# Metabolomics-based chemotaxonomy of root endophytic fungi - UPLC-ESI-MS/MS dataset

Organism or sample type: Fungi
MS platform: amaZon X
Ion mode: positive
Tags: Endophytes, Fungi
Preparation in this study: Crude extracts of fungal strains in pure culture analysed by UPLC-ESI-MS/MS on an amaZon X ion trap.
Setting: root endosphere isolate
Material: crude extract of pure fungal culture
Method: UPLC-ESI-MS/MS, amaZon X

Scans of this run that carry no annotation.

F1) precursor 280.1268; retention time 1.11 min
> 125.9679:5
> 148.0183:10
> 153.0197:14
> 154.0434:6
> 176.9791:6
> 180.0354:100
> 182.0628:10
> 183.9786:8
> 230.1281:9
> 247.9987:22
> 249.1174:5
> 252.1314:7
> 254.8678:7
> 255.8412:23
> 260.0165:17
> 261.0785:20
> 262.0965:23
> 262.9983:6

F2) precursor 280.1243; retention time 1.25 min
> 148.0433:6
> 149.0539:6
> 153.0223:20
> 154.0460:10
> 179.9902:100
> 182.0313:18
> 193.0450:7
> 207.9533:8
> 231.1293:6
> 233.0258:8
> 248.0521:16
> 249.0405:9
> 252.1058:8
> 255.8801:35
> 260.1232:10
> 261.0794:15
> 262.0794:15
> 262.9582:8

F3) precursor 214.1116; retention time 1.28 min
> 126.0843:18
> 126.9937:31
> 128.0156:24
> 134.9594:19
> 151.9281:35
> 155.9592:22
> 166.0196:29
> 170.0115:33
> 171.1467:24
> 183.0529:20
> 184.0174:64
> 188.9321:25
> 191.0219:31
> 193.9657:37
> 195.0502:100
> 196.0964:44
> 196.9677:24
> 209.1869:19

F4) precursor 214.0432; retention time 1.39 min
> 107.0876:51
> 123.0789:20
> 164.0219:33
> 168.0585:39
> 168.9308:22
> 179.0824:44
> 184.0219:21
> 194.0343:95
> 194.9731:100
> 196.0673:31
> 197.0087:83
> 198.0185:21
> 200.0218:20
> 211.9452:36

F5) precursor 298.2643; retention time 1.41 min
> 150.0446:18
> 151.0841:3
> 152.9569:3
> 168.0198:3
> 180.0227:58
> 181.0184:6
> 182.0281:5
> 226.1453:2
> 236.0348:4
> 248.0807:4
> 250.0244:2
> 253.1042:2
> 262.1456:2
> 269.0396:3
> 278.0846:16
> 279.0248:16
> 280.0343:100
> 281.0079:8

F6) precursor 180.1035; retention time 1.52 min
> 119.9564:36
> 121.0600:24
> 135.9904:27
> 149.9592:24
> 153.0831:38
> 159.9341:100
> 160.0062:24
> 161.1121:31
> 162.0844:19

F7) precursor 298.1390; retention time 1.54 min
> 120.0506:2
> 150.0256:3
> 153.0520:5
> 180.0339:54
> 182.0383:3
> 236.0507:2
> 252.1291:3
> 260.9730:2
> 262.0209:3
> 278.0440:9
> 278.2154:2
> 278.9350:4
> 279.1781:11
> 280.0527:100
> 280.9022:2

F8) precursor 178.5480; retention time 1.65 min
> 105.1059:5
> 109.0508:3
> 133.1095:4
> 148.0217:10
> 150.0282:100
> 158.9276:22
> 159.8025:4
> 164.8649:5

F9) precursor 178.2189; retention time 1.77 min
> 111.3344:24
> 135.1155:4
> 150.1078:100

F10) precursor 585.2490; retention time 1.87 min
> 320.1381:40
> 321.1254:13
> 383.9342:13
> 408.0430:39
> 409.0902:73
> 425.9995:83
> 426.5146:59
> 426.9996:100
> 427.3430:65
> 427.7565:50
> 428.0560:44
> 428.2762:17
> 429.3325:17
> 429.8496:14
> 430.8004:18
> 432.0300:20
> 470.6825:32
> 471.2022:42

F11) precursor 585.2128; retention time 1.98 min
> 280.0254:21
> 320.0555:72
> 382.9622:27
> 407.1772:17
> 408.0215:39
> 409.1201:68
> 426.0425:100
> 426.6687:60
> 427.0644:62
> 427.6890:63
> 428.1071:45
> 428.3091:17
> 428.7480:42
> 432.0455:37
> 432.9948:31
> 433.9530:20
> 471.0398:17
> 471.5062:17

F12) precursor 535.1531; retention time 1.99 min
> 239.0731:3
> 339.0006:3
> 339.9576:11
> 358.0206:2
> 383.1293:4
> 384.0380:100
> 385.0553:26
> 385.9745:9
> 442.1985:2
> 442.7637:2
> 443.4395:13
> 444.3103:2
> 448.9987:2
> 463.2043:5
> 491.9993:4
